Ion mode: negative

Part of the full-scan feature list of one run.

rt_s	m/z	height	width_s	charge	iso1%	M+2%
465	197.813	2.4e1	7	-	-	-
465	127.871	2.8e1	12	-	-	-
465	102.950	2.1e1	7	-	-	-
465	178.872	6.1e0	3	-	-	-
466	100.930	1.5e1	12	-	-	-
466	171.834	4.2e0	4	-	-	-
467	160.839	3.2e1	5	-	-	-
467	134.893	1.3e1	7	-	-	-
467	176.833	7.7e0	4	-	-	-
468	162.984	1.1e1	8	-	-	-
468	229.021	8.1e0	3	-	-	-
469	102.946	2.3e1	4	-	-	-
469	168.836	2.1e1	6	-	-	-
469	114.942	9.2e0	9	-	-	-
469	184.864	6.4e0	6	-	-	-
470	174.827	1.3e1	7	-	-	-
470	134.900	9.1e0	6	-	-	-
470	262.856	7.1e0	5	-	-	-
470	125.875	4.5e1	15	-	-	-
470	199.852	6.1e0	5	-	-	-
471	315.129	1.0e1	3	-	-	-
471	122.893	9.1e0	12	-	-	-
471	102.951	2.4e1	4	-	-	-
472	172.831	3.0e1	4	-	-	-
472	143.865	1.1e1	2	-	-	-
473	117.928	1.7e1	9	-	-	-
473	136.870	5.1e0	5	-	-	-
474	199.807	1.6e1	9	-	-	-
474	128.924	5.1e0	3	-	-	-
475	134.985	1.1e1	11	-	-	-
475	118.988	7.1e0	4	-	-	-
475	307.852	5.1e0	4	-	-	-
476	127.869	2.9e1	8	-	-	-
476	197.809	2.7e1	4	-	-	-
476	183.015	1.9e1	3	-	-	-
476	155.862	5.1e0	3	-	-	-
477	160.841	3.4e1	19	-	-	-
477	102.947	3.0e1	7	-	-	-
477	103.923	1.4e1	5	-	-	-
477	101.928	4.1e0	3	-	-	-
477	164.835	7.1e0	6	-	-	-
478	168.836	2.4e1	12	-	-	-
478	172.834	3.1e1	5	-	-	-
478	140.871	5.1e0	4	-	-	-
478	188.854	5.1e0	3	-	-	-
479	137.009	4.6e1	7	-	-	-
479	125.873	3.5e1	17	-	-	-
479	151.881	7.8e0	5	-	-	-
479	134.991	7.3e0	6	-	-	-
479	634.028	6.1e0	6	-	-	-
480	562.093	3.6e1	6	-	-	-
480	117.925	1.6e1	5	-	-	-
480	129.871	6.1e0	5	-	-	-
481	197.809	3.2e1	4	-	-	-
481	170.837	2.9e1	7	-	-	-
481	146.937	1.5e1	6	-	-	-
481	138.871	7.1e0	5	-	-	-
482	174.833	1.3e1	6	-	-	-
482	170.833	3.8e1	37	-	-	-
482	195.809	1.8e1	9	-	-	-
482	122.895	8.1e0	4	-	-	-
483	115.920	2.5e1	5	-	-	-
484	172.835	2.5e1	3	-	-	-
484	178.972	5.9e0	4	-	-	-
485	127.871	2.9e1	16	-	-	-
485	174.876	8.1e0	9	-	-	-
485	118.995	6.1e0	4	-	-	-
485	143.860	8.1e0	4	-	-	-
486	134.889	2.1e1	3	-	-	-
487	534.107	9.1e0	11	-	-	-
487	122.890	6.1e0	4	-	-	-
488	199.807	2.1e1	5	-	-	-
488	168.839	1.9e1	3	-	-	-
488	136.876	1.1e1	5	-	-	-
488	114.935	1.1e1	3	-	-	-
488	144.910	7.1e0	5	-	-	-
488	186.840	5.1e0	4	-	-	-
489	145.927	1.4e1	7	-	-	-
489	101.941	1.3e1	7	-	-	-
489	153.881	8.6e0	5	-	-	-
489	126.878	4.1e0	9	-	-	-
489	115.922	3.2e1	6	-	-	-
489	174.829	1.7e1	11	-	-	-
490	563.102	2.3e1	4	-	-	-
490	207.837	9.9e0	4	-	-	-
490	134.990	7.1e0	4	-	-	-
490	178.973	7.1e0	3	-	-	-
491	100.933	1.4e1	8	-	-	-
491	197.812	3.3e1	6	-	-	-
491	135.902	8.1e0	2	-	-	-
492	168.838	2.7e1	11	-	-	-
492	159.873	1.5e1	4	-	-	-
492	145.931	1.4e1	3	-	-	-
492	205.843	7.3e0	6	-	-	-
493	168.834	2.7e1	5	-	-	-
494	218.863	6.1e0	5	-	-	-
494	173.874	1.4e1	4	-	-	-
494	146.937	8.1e0	4	-	-	-
495	162.982	8.1e0	3	-	-	-
495	130.883	5.1e0	7	-	-	-
495	138.871	4.1e0	4	-	-	-
497	134.900	1.3e1	4	-	-	-
497	165.904	4.3e0	4	-	-	-
497	174.889	9.1e0	3	-	-	-
498	173.879	1.0e1	3	-	-	-
498	183.014	1.1e1	3	-	-	-
499	206.973	9.1e0	8	-	-	-
499	128.929	5.4e0	3	-	-	-
499	134.991	8.1e0	8	-	-	-
499	101.935	7.1e0	9	-	-	-
499	179.839	6.1e0	5	-	-	-
500	145.930	9.1e0	4	-	-	-
500	135.899	6.8e0	5	-	-	-
500	152.892	4.5e0	3	-	-	-
501	146.941	1.1e1	6	-	-	-
501	177.844	5.1e0	4	-	-	-
501	144.913	4.7e0	5	-	-	-
501	100.931	2.0e1	3	-	-	-
501	218.865	9.8e0	6	-	-	-
502	129.878	6.1e0	5	-	-	-
502	165.841	5.9e0	7	-	-	-
503	160.847	3.1e1	5	-	-	-
503	103.921	1.5e1	23	-	-	-
503	118.939	6.1e0	4	-	-	-
503	128.878	5.1e0	5	-	-	-
504	199.804	2.4e1	9	-	-	-
504	187.846	1.2e1	3	-	-	-
505	174.829	1.6e1	4	-	-	-
505	174.875	1.3e1	3	-	-	-
505	197.809	3.8e1	13	-	-	-
505	127.875	2.5e1	4	-	-	-
505	117.931	1.8e1	9	-	-	-
505	138.870	4.1e0	5	-	-	-
506	135.911	6.1e0	4	-	-	-
506	155.872	4.9e0	3	-	-	-
507	164.839	1.7e1	7	-	-	-
507	176.822	6.1e0	5	-	-	-
507	152.895	6.1e0	3	-	-	-
507	168.838	2.8e1	13	-	-	-
508	188.891	4.4e0	4	-	-	-
508	137.008	3.9e1	32	-	-	-
508	127.870	2.8e1	13	-	-	-
509	112.987	5.1e0	7	-	-	-
509	122.896	8.1e0	3	-	-	-
509	145.933	7.1e0	5	-	-	-
510	363.932	5.1e0	4	-	-	-
511	195.808	2.9e1	4	-	-	-
511	146.939	1.7e1	4	-	-	-
511	223.035	6.1e0	4	-	-	-
511	262.854	6.1e0	6	-	-	-
511	197.807	3.2e1	3	-	-	-
511	117.927	1.7e1	7	-	-	-
511	159.867	9.8e0	7	-	-	-
511	143.865	8.1e0	5	-	-	-
511	125.925	4.9e0	3	-	-	-
512	162.985	9.1e0	4	-	-	-
512	177.851	7.1e0	7	-	-	-
512	134.871	6.5e0	5	-	-	-
513	187.977	5.1e0	3	-	-	-
514	100.932	1.6e1	7	-	-	-
514	576.076	5.1e0	6	-	-	-
515	170.837	3.8e1	4	-	-	-
515	102.948	2.6e1	54	-	-	-
515	365.911	6.1e0	6	-	-	-
515	137.011	3.4e1	4	-	-	-
515	157.861	7.1e0	5	-	-	-
516	161.859	1.4e1	9	-	-	-
516	117.931	1.6e1	5	-	-	-
517	141.866	1.4e1	3	-	-	-
517	178.860	8.1e0	5	-	-	-
517	114.941	7.1e0	6	-	-	-
517	177.839	5.1e0	4	-	-	-
518	195.812	3.2e1	3	-	-	-
518	180.866	7.3e0	4	-	-	-
519	170.832	4.6e1	22	-	-	-
519	162.989	9.6e0	8	-	-	-
519	145.933	8.1e0	7	-	-	-
519	182.851	4.6e0	5	-	-	-
520	160.840	3.5e1	6	-	-	-
520	159.871	1.8e1	6	-	-	-
520	104.926	6.0e0	4	-	-	-
520	134.897	1.8e1	5	-	-	-
520	151.884	1.0e1	3	-	-	-
521	205.848	7.1e0	4	-	-	-
521	649.118	6.1e0	3	-	-	-
521	153.879	5.1e0	5	-	-	-
521	169.893	1.0e1	3	-	-	-
521	114.929	8.4e0	3	-	-	-
521	128.926	6.1e0	7	-	-	-
522	146.934	1.2e1	4	-	-	-
522	150.911	6.1e0	4	-	-	-
522	101.946	7.1e0	3	-	-	-
522	135.901	7.1e0	5	-	-	-
522	112.984	6.1e0	5	-	-	-
523	122.894	7.1e0	8	-	-	-
523	195.811	3.3e1	3	-	-	-
523	137.007	3.1e1	7	-	-	-
523	207.842	8.1e0	5	-	-	-
523	171.841	6.1e0	3	-	-	-
524	162.840	4.1e1	21	-	-	-
